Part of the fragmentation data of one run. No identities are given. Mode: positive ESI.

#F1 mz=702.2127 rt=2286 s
mzs = [684.556, 685.517, 683.574, 507.405, 657.419, 666.682, 561.471, 364.283, 641.923, 371.078, 604.467, 305.967, 354.803, 396.413, 517.535, 615.643, 445.085, 386.314, 667.386, 644.428, 181.086, 586.731, 429.233, 503.386, 337.276, 645.551, 474.500, 598.046, 297.054, 540.625, 341.183, 207.042, 393.428, 571.289, 436.299, 184.830]
intensities = [100, 79, 39, 28, 24, 24, 23, 21, 21, 17, 14, 13, 13, 13, 12, 12, 12, 12, 11, 11, 11, 11, 11, 11, 11, 11, 11, 10, 10, 10, 10, 9, 9, 9, 9, 9]

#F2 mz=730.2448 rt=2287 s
mzs = [429.013, 445.107, 667.125, 371.088, 589.642, 653.120, 711.931, 355.204, 183.936, 712.665, 545.434, 686.635, 713.587, 685.369, 670.454, 297.005, 505.086, 280.985, 222.954, 503.254, 643.516, 392.412, 632.588, 519.147, 652.486, 542.430, 651.032, 600.528, 590.663, 364.201, 615.501, 721.286, 469.388, 672.331, 671.435, 593.148]
intensities = [100, 94, 70, 61, 60, 50, 38, 37, 36, 36, 26, 24, 21, 18, 18, 16, 14, 12, 12, 12, 10, 9, 9, 9, 8, 7, 7, 7, 7, 6, 6, 6, 5, 5, 5, 5]

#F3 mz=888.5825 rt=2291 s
mzs = [703.707, 456.287, 455.408, 801.570, 870.671, 800.543, 852.472, 857.614, 829.764, 828.508, 584.069, 802.635, 688.483, 747.661, 768.710, 628.669, 524.269, 830.830, 856.646, 632.470, 783.632, 620.353, 790.671, 597.337, 831.917, 604.270, 803.449, 693.448, 834.721, 861.455, 341.271, 608.264, 603.641, 585.093, 616.427, 587.352]
intensities = [100, 90, 86, 81, 77, 54, 25, 22, 21, 21, 20, 18, 15, 15, 14, 13, 13, 12, 11, 11, 11, 10, 10, 9, 9, 9, 8, 8, 8, 8, 8, 8, 8, 7, 7, 7]

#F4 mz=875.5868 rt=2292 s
mzs = [690.705, 857.626, 524.390, 788.519, 790.681, 815.678, 789.547, 843.742, 525.520, 830.640, 689.924, 770.590, 791.705, 807.784, 219.080, 619.600, 817.570, 825.771, 691.384, 623.498, 858.761, 787.414, 839.609, 755.541, 793.406, 840.953, 622.598, 590.259, 812.427, 657.653, 563.445, 844.987, 552.482, 526.424, 468.166, 461.459]
intensities = [100, 70, 23, 23, 21, 20, 20, 19, 16, 16, 15, 13, 12, 12, 11, 11, 11, 9, 9, 9, 8, 8, 8, 8, 7, 7, 7, 7, 7, 6, 6, 6, 6, 5, 5, 5]

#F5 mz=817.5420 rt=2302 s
mzs = [184.073, 313.274, 505.232, 195.003, 433.232, 185.077, 487.221, 176.992, 479.215, 481.231, 125.000, 415.220, 463.219, 461.204, 198.974, 425.265, 95.086, 120.966, 385.275, 124.937, 407.255]
intensities = [100, 18, 15, 12, 11, 9, 9, 7, 6, 6, 5, 5, 5, 4, 4, 4, 3, 3, 3, 3, 2]

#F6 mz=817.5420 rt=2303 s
mzs = [799.512, 632.608, 505.255, 817.542, 600.544, 433.252, 800.599, 645.556, 184.005, 487.264, 576.327, 631.591, 506.237, 415.202, 736.662, 599.621, 630.674, 573.542, 463.306, 754.576, 757.699, 688.487, 461.225, 772.566, 462.224, 782.835, 434.270, 185.040, 362.389, 425.378, 633.931, 687.846, 646.448, 781.955]
intensities = [100, 72, 49, 47, 44, 35, 20, 19, 15, 13, 12, 12, 11, 7, 7, 6, 6, 6, 5, 5, 5, 4, 4, 4, 4, 3, 3, 3, 3, 3, 3, 3, 2, 2]

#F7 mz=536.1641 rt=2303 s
mzs = [299.062, 281.051, 149.045, 415.036, 344.976, 359.028, 221.084, 167.055, 341.018, 223.063, 326.965, 147.065, 239.095, 225.043, 355.069]
intensities = [100, 79, 61, 39, 28, 14, 13, 13, 11, 10, 8, 5, 5, 4, 2]

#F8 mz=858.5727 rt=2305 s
mzs = [207.998, 771.488, 673.515, 184.073, 651.535, 120.966, 487.220, 722.076, 576.848, 770.474, 185.077, 791.162, 462.554, 171.117, 637.890, 182.905, 651.118, 284.262, 152.876, 387.468, 152.868, 581.404, 525.378]
intensities = [100, 49, 39, 31, 19, 16, 6, 4, 4, 4, 4, 4, 4, 4, 3, 3, 3, 3, 3, 3, 3, 3, 3]

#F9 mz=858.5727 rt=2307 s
mzs = [673.575, 771.563, 840.796, 651.640, 208.009, 672.476, 341.271, 822.621, 655.610, 798.747, 691.700, 760.589, 500.336, 849.912, 717.648, 757.137, 753.671, 727.336, 841.694, 598.733, 826.764, 800.729]
intensities = [100, 56, 16, 11, 6, 6, 5, 5, 5, 5, 4, 3, 3, 3, 3, 3, 2, 2, 2, 2, 2, 2]

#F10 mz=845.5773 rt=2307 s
mzs = [219.174, 184.073, 506.235, 507.238, 217.159, 505.235, 662.485, 346.177, 460.249, 222.014, 459.255, 185.078, 339.286, 341.298, 120.966, 488.225, 163.112, 260.164, 179.106, 211.894, 399.084, 98.079, 234.800, 549.290, 140.143]
intensities = [100, 49, 25, 20, 15, 11, 11, 10, 7, 7, 7, 7, 6, 6, 6, 5, 5, 5, 4, 4, 4, 3, 3, 3, 3]

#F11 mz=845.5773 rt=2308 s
mzs = [564.358, 632.267, 219.076, 346.135, 827.668, 688.396, 507.240, 660.696, 576.328, 506.295, 217.069, 509.290, 786.556, 505.216, 782.627, 563.242, 704.597, 203.080, 461.180, 459.309, 744.425, 457.336, 460.281]
intensities = [100, 69, 34, 21, 15, 12, 11, 11, 11, 10, 9, 6, 6, 6, 5, 4, 3, 3, 3, 3, 2, 2, 2]

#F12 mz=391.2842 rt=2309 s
mzs = [149.001, 279.120, 113.078, 166.953, 261.097, 373.270, 374.393]
intensities = [100, 100, 34, 24, 22, 7, 3]

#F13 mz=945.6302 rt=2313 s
mzs = [927.621, 770.591, 552.436, 362.242, 592.324, 885.629, 845.670, 900.786, 666.596, 824.572, 685.593, 681.753, 541.766, 783.537, 886.413, 787.588, 703.518, 435.161, 540.590, 513.497, 871.331, 305.124, 727.639, 522.548, 198.158, 423.198, 888.562, 724.778, 519.374, 825.663, 544.718, 860.769, 219.128, 769.591, 734.298, 855.701]
intensities = [100, 88, 54, 50, 41, 29, 27, 24, 22, 21, 20, 20, 18, 18, 18, 16, 16, 15, 15, 14, 14, 14, 13, 13, 13, 13, 13, 13, 12, 12, 12, 12, 12, 11, 11, 11]

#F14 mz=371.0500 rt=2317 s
mzs = [195.036, 116.968, 329.008, 310.997, 268.950, 371.055, 353.044, 159.015, 192.897, 118.984]
intensities = [100, 16, 11, 10, 9, 6, 4, 3, 3, 2]

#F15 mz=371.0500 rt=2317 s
mzs = [329.054, 355.063, 259.176, 195.010, 353.241, 294.992, 129.028, 241.180, 147.035, 310.980, 326.291, 268.980, 325.306, 203.136, 287.052, 313.071, 330.057, 161.034, 252.924]
intensities = [100, 29, 26, 24, 21, 11, 11, 9, 8, 7, 4, 4, 3, 2, 2, 2, 2, 2, 2]

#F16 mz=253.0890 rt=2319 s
mzs = [235.180, 211.002, 195.104, 217.162, 207.244, 193.004, 169.087, 197.148, 175.080, 141.086, 225.230, 155.129, 151.169, 177.096, 179.115, 236.144, 135.100, 137.159, 193.787, 165.182, 185.150, 125.085, 210.185, 208.019, 196.036, 153.053]
intensities = [100, 99, 79, 21, 19, 18, 16, 12, 6, 5, 5, 5, 5, 4, 4, 4, 3, 3, 3, 3, 3, 2, 2, 2, 2, 2]

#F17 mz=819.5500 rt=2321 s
mzs = [634.625, 481.239, 801.593, 459.241, 339.268, 340.242, 433.169, 337.226, 633.455, 338.262, 761.503, 184.042, 463.237, 689.465, 507.255, 800.649, 756.513, 482.375, 654.165, 647.515, 679.614, 802.502, 653.223, 774.791, 721.492, 759.560, 787.563, 602.602, 483.301, 632.204, 383.303, 784.401, 457.273, 465.293, 733.586, 777.334]
intensities = [100, 75, 50, 35, 34, 32, 30, 26, 20, 15, 11, 9, 8, 8, 7, 7, 6, 6, 5, 5, 5, 5, 5, 5, 5, 5, 5, 5, 5, 4, 4, 4, 4, 3, 3, 3]

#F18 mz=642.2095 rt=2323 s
mzs = [355.070, 237.079, 285.010, 299.062, 281.051, 359.028, 223.063, 341.018, 266.999, 149.045, 221.084, 225.043, 429.088, 371.103, 415.032]
intensities = [100, 46, 26, 20, 16, 15, 15, 12, 5, 5, 5, 4, 4, 3, 2]

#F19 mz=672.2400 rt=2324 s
mzs = [595.168, 357.069, 373.085, 447.109, 355.057, 371.034, 609.201, 356.072, 372.070, 594.349, 223.100, 579.254, 445.227, 446.150, 431.200, 207.008, 225.070, 653.516, 224.080, 654.518, 209.022, 593.469, 655.412, 578.627, 430.228]
intensities = [100, 58, 44, 32, 31, 28, 25, 22, 20, 13, 10, 9, 9, 9, 6, 5, 5, 4, 4, 4, 3, 3, 3, 3, 2]

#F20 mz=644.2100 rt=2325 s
mzs = [357.068, 355.070, 237.079, 356.071, 285.009, 239.076, 223.064, 287.007, 299.061, 238.080, 301.058, 281.051, 361.027, 149.045, 343.016, 341.016, 283.045, 360.029, 225.062, 286.013, 359.028, 322.355, 282.052, 94.108, 306.199, 225.043, 224.064, 189.978, 114.839, 397.007, 95.883, 254.788, 321.315, 91.094, 149.948, 246.881]
intensities = [100, 68, 51, 37, 27, 25, 21, 18, 18, 17, 15, 13, 12, 12, 11, 9, 8, 7, 7, 7, 7, 6, 5, 5, 5, 5, 5, 5, 4, 4, 4, 4, 4, 4, 4, 4]

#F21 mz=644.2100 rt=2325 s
mzs = [595.098, 373.093, 447.129, 357.096, 609.169, 371.113, 355.075, 372.098, 223.058, 356.095, 445.106, 446.175, 579.162, 225.047, 224.029, 593.476, 595.758]
intensities = [100, 28, 19, 19, 17, 16, 11, 10, 8, 8, 6, 5, 4, 4, 3, 3, 2]

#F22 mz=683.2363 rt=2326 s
mzs = [638.503, 664.663, 665.619, 637.531, 498.597, 624.567, 585.583, 647.306, 625.467, 503.744, 502.702, 619.630, 666.399, 349.377, 629.113, 535.458, 195.017, 397.666, 547.464, 577.831, 505.343, 606.545, 520.644, 341.354, 623.438, 384.288, 251.135, 651.689, 239.188, 264.308, 323.242, 267.103, 527.296, 551.403, 327.351, 586.494]
intensities = [100, 87, 55, 52, 51, 42, 37, 24, 21, 20, 18, 18, 16, 15, 15, 14, 14, 13, 13, 13, 12, 12, 12, 12, 12, 11, 11, 11, 10, 10, 9, 9, 9, 9, 9, 9]

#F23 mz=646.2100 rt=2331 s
mzs = [597.115, 373.045, 357.028, 611.174, 375.064, 596.325, 449.089, 374.055, 359.013, 358.030, 447.122, 448.110, 581.034, 372.060, 225.002, 356.058, 223.019, 371.143, 355.062, 224.053]
intensities = [100, 21, 17, 16, 15, 15, 14, 12, 11, 9, 9, 7, 6, 5, 5, 5, 4, 4, 4, 4]

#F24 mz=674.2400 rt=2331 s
mzs = [597.176, 357.107, 373.124, 449.199, 359.194, 611.248, 358.104, 596.357, 374.131, 447.151, 375.185, 448.152, 356.113, 372.147, 225.125, 355.187, 581.059, 371.131, 595.278, 656.690, 223.090, 226.118, 610.447, 209.081, 224.080, 655.869, 446.378, 283.146, 657.636, 433.215, 431.241, 207.139]
intensities = [100, 50, 37, 25, 25, 23, 22, 19, 19, 19, 17, 14, 12, 11, 10, 9, 8, 8, 5, 5, 5, 4, 4, 4, 4, 4, 3, 3, 3, 2, 2, 2]

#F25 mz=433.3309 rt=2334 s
mzs = [275.037, 289.070, 141.057, 127.046, 85.110, 307.199, 293.122, 99.095, 149.042, 320.911, 322.992, 415.296]
intensities = [100, 96, 75, 64, 32, 23, 20, 16, 8, 4, 2, 2]

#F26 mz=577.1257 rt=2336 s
mzs = [355.146, 221.062, 559.560, 415.068, 281.002, 489.066, 517.396, 560.448, 558.592, 239.238, 265.261, 295.068, 519.410, 237.230, 532.584, 137.174, 432.011, 221.802, 321.399, 531.507, 419.045, 407.254, 355.891, 339.191, 518.568, 325.153, 445.336, 475.499, 496.003, 322.336, 149.132, 496.846, 461.154, 281.799, 503.294, 429.360]
intensities = [100, 84, 76, 54, 48, 29, 17, 16, 15, 14, 11, 11, 10, 10, 10, 9, 8, 8, 7, 7, 6, 5, 5, 5, 5, 5, 5, 5, 5, 4, 4, 4, 4, 4, 4, 4]

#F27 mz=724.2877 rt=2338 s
mzs = [364.329, 706.639, 539.531, 679.570, 361.291, 643.698, 365.244, 583.546, 390.397, 626.639, 707.455, 510.250, 625.607, 665.533, 680.495, 652.684, 661.763, 651.314, 404.491, 660.633, 668.969, 551.908, 543.500, 184.133, 585.877, 633.361, 631.571, 666.492, 650.211, 606.412, 291.150, 582.470, 294.146, 492.905, 662.748, 353.199]
intensities = [100, 96, 73, 67, 46, 41, 41, 39, 35, 31, 28, 27, 25, 23, 22, 21, 21, 20, 18, 16, 16, 16, 16, 16, 15, 15, 14, 13, 13, 13, 12, 12, 12, 12, 12, 12]

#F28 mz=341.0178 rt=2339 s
mzs = [325.083, 323.184, 326.111, 281.200, 267.217, 322.339, 324.126, 285.298, 109.112, 305.259, 123.085, 299.184, 295.248, 209.142, 265.281, 266.309, 151.173, 239.255, 283.079, 111.086, 299.913, 284.080, 311.284, 121.124, 251.900, 296.220, 253.243, 222.279, 135.077, 243.234, 125.046, 297.150, 157.107, 139.140, 275.268, 166.174]
intensities = [100, 64, 56, 42, 20, 20, 20, 18, 15, 13, 12, 12, 12, 11, 11, 9, 9, 9, 8, 7, 7, 7, 7, 6, 6, 6, 6, 6, 5, 4, 4, 4, 4, 4, 4, 4]

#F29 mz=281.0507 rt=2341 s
mzs = [263.168, 245.277, 235.127, 207.148, 221.099, 264.096, 239.085, 123.125, 193.193, 253.118, 97.104, 262.172, 205.168, 165.041, 203.168, 217.216, 223.053, 225.188, 104.983, 169.131, 181.090, 148.940, 197.104, 161.055, 111.060, 153.157, 150.933]
intensities = [100, 11, 11, 11, 10, 7, 7, 6, 5, 5, 5, 5, 4, 4, 4, 4, 4, 3, 3, 3, 3, 2, 2, 2, 2, 2, 2]

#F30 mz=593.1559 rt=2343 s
mzs = [355.205, 575.535, 371.153, 574.560, 399.258, 577.089, 313.131, 535.433, 576.414, 495.462, 533.475, 195.082, 281.122, 537.338, 518.623, 548.717, 267.250, 561.110, 327.056, 493.443, 489.148, 407.306, 323.255, 531.381, 291.180, 237.137, 337.237, 558.605, 529.824, 474.560, 463.466, 387.327, 357.068, 270.988, 189.191, 519.331]
intensities = [100, 28, 21, 14, 13, 10, 8, 8, 8, 7, 6, 6, 5, 5, 5, 5, 4, 4, 4, 4, 4, 4, 4, 3, 3, 3, 3, 3, 3, 3, 3, 3, 3, 3, 3, 3]

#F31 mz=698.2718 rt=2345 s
mzs = [680.615, 600.521, 364.266, 335.296, 638.456, 557.281, 369.166, 639.431, 513.409, 640.513, 221.040, 635.579, 295.016, 607.227, 653.518, 574.506, 642.813, 354.962, 634.904, 624.246, 394.384, 577.283, 681.516, 347.232, 480.202, 593.431, 384.149, 551.348, 584.220, 184.164, 612.544, 383.432, 609.364, 340.191, 571.706, 146.984]
intensities = [100, 75, 66, 48, 25, 24, 21, 21, 17, 17, 15, 14, 14, 14, 14, 13, 13, 12, 12, 11, 10, 10, 10, 10, 10, 9, 8, 8, 8, 8, 8, 8, 8, 8, 7, 7]

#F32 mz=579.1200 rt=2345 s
mzs = [563.043, 357.049, 561.557, 220.994, 417.076, 223.057, 355.078, 534.455, 491.210, 356.036, 281.061, 222.112, 560.580, 282.015, 329.137, 266.175, 475.104, 519.441, 416.008, 283.077, 521.313, 548.919, 533.483, 240.259, 571.179, 535.442, 489.015, 494.064, 433.160, 313.057, 492.401, 239.225, 563.683, 265.266, 209.099, 570.561]
intensities = [100, 83, 51, 50, 50, 34, 33, 24, 21, 21, 20, 20, 19, 17, 15, 14, 13, 12, 11, 11, 10, 9, 9, 8, 8, 8, 8, 8, 7, 7, 7, 7, 7, 6, 6, 6]

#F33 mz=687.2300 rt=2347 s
mzs = [669.564, 432.206, 430.249, 431.133, 610.081, 357.272, 373.394, 371.176, 655.635, 588.466, 429.189, 668.651, 342.102, 355.096, 557.533, 627.607, 237.183, 589.585, 599.447, 341.017, 670.709, 624.437, 629.706, 295.137, 651.595, 612.453, 611.659, 453.324, 281.179, 543.489, 307.342, 521.368, 221.093, 563.540, 443.320, 323.211]
intensities = [100, 80, 70, 55, 39, 28, 25, 21, 21, 20, 20, 18, 17, 16, 16, 16, 15, 15, 15, 15, 14, 14, 14, 14, 13, 13, 13, 13, 13, 12, 12, 11, 11, 11, 11, 10]

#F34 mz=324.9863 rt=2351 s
mzs = [307.335, 279.306, 264.947, 289.296, 306.294, 185.104, 135.135, 209.205, 255.193, 266.140, 227.074, 123.151, 251.211, 281.055, 270.295, 267.306, 150.996, 211.228, 259.313, 149.145, 229.179, 113.104, 111.072, 188.854, 147.090, 215.178, 155.089, 269.305, 212.182, 250.146, 280.154, 235.145, 293.055, 284.108, 192.170, 275.259]
intensities = [100, 23, 18, 15, 10, 9, 9, 9, 7, 7, 7, 6, 5, 5, 5, 5, 4, 4, 4, 4, 4, 3, 3, 3, 3, 3, 3, 3, 3, 3, 3, 3, 3, 3, 3, 3]

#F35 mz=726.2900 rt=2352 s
mzs = [585.501, 184.013, 667.569, 708.561, 681.576, 628.605, 666.572, 363.342, 586.366, 668.606, 341.368, 663.486, 631.547, 645.762, 364.273, 594.787, 639.290, 683.639, 691.484, 184.897, 390.334, 641.382]
intensities = [100, 38, 10, 10, 9, 9, 8, 8, 5, 4, 4, 3, 3, 3, 3, 3, 2, 2, 2, 2, 2, 2]

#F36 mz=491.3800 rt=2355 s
mzs = [446.359, 473.428, 402.989, 445.456, 404.077, 402.126, 401.048, 444.695, 431.491, 474.546, 415.329, 428.335, 455.286, 123.135, 433.433]
intensities = [100, 29, 29, 12, 6, 6, 5, 5, 4, 3, 2, 2, 2, 2, 2]

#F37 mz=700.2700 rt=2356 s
mzs = [682.533, 184.094, 683.496, 559.618, 681.783, 365.252, 655.507, 637.523, 665.450, 364.401, 237.087, 602.534, 325.183, 355.254, 223.285, 356.996, 585.662, 593.224, 609.223, 412.375, 445.144, 642.530, 371.156, 640.422, 430.891, 515.441, 619.529, 395.153, 456.274, 656.587, 601.121, 492.310, 209.165, 347.332, 352.321, 671.107]
intensities = [100, 84, 61, 58, 55, 41, 39, 30, 30, 26, 24, 24, 20, 20, 18, 16, 16, 15, 15, 15, 15, 14, 14, 14, 14, 13, 13, 12, 12, 12, 12, 12, 12, 12, 12, 11]

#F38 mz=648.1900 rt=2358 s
mzs = [599.159, 613.191, 375.081, 359.088, 630.469, 374.200, 449.118, 373.124, 629.556, 598.325, 377.116, 376.159, 463.350, 631.602, 450.152, 603.445, 451.173, 360.089, 447.098, 361.107, 225.173, 358.129, 597.365, 550.594]
intensities = [100, 25, 25, 22, 18, 15, 14, 13, 13, 11, 10, 10, 10, 9, 8, 8, 8, 8, 7, 7, 7, 7, 6, 6]

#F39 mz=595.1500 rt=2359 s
mzs = [576.453, 577.430, 355.108, 549.427, 357.122, 537.366, 184.051, 535.296, 578.690, 356.156, 550.385, 519.427, 534.352, 281.122, 559.530, 449.391, 579.448, 532.568, 455.302, 483.266, 440.221, 194.965, 521.500, 461.455, 163.060, 586.506, 373.125, 495.284, 513.515, 490.414, 553.356, 313.311, 491.287, 531.469, 334.696, 371.307]
intensities = [100, 88, 40, 35, 34, 31, 24, 19, 18, 17, 14, 13, 8, 8, 8, 8, 8, 7, 7, 7, 7, 7, 7, 7, 7, 7, 6, 6, 6, 6, 6, 6, 6, 6, 5, 5]

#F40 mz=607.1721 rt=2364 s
mzs = [237.070, 385.133, 311.091, 163.010, 589.559, 132.996, 588.567, 265.272, 206.980, 413.306, 281.113, 551.378, 547.476, 311.889, 266.326, 293.305, 237.869, 429.130, 355.125, 477.397, 561.511, 549.477, 533.426]
intensities = [100, 88, 74, 74, 13, 7, 5, 5, 4, 4, 3, 3, 3, 3, 2, 2, 2, 2, 2, 2, 2, 2, 2]

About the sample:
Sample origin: Mus musculus
Mass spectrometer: LTQ Orbitrap Velos
Study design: Mouse lungs were collected after infection with wild-type H7N9 influenza virus, mutant H7N9 viruses or mock inoculum. Lipidomics was measured at 1, 2, 4 and 7 days post infection to follow the host lipid response over time.
Material: lung
Method: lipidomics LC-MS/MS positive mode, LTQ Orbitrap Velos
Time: 4 days
Study: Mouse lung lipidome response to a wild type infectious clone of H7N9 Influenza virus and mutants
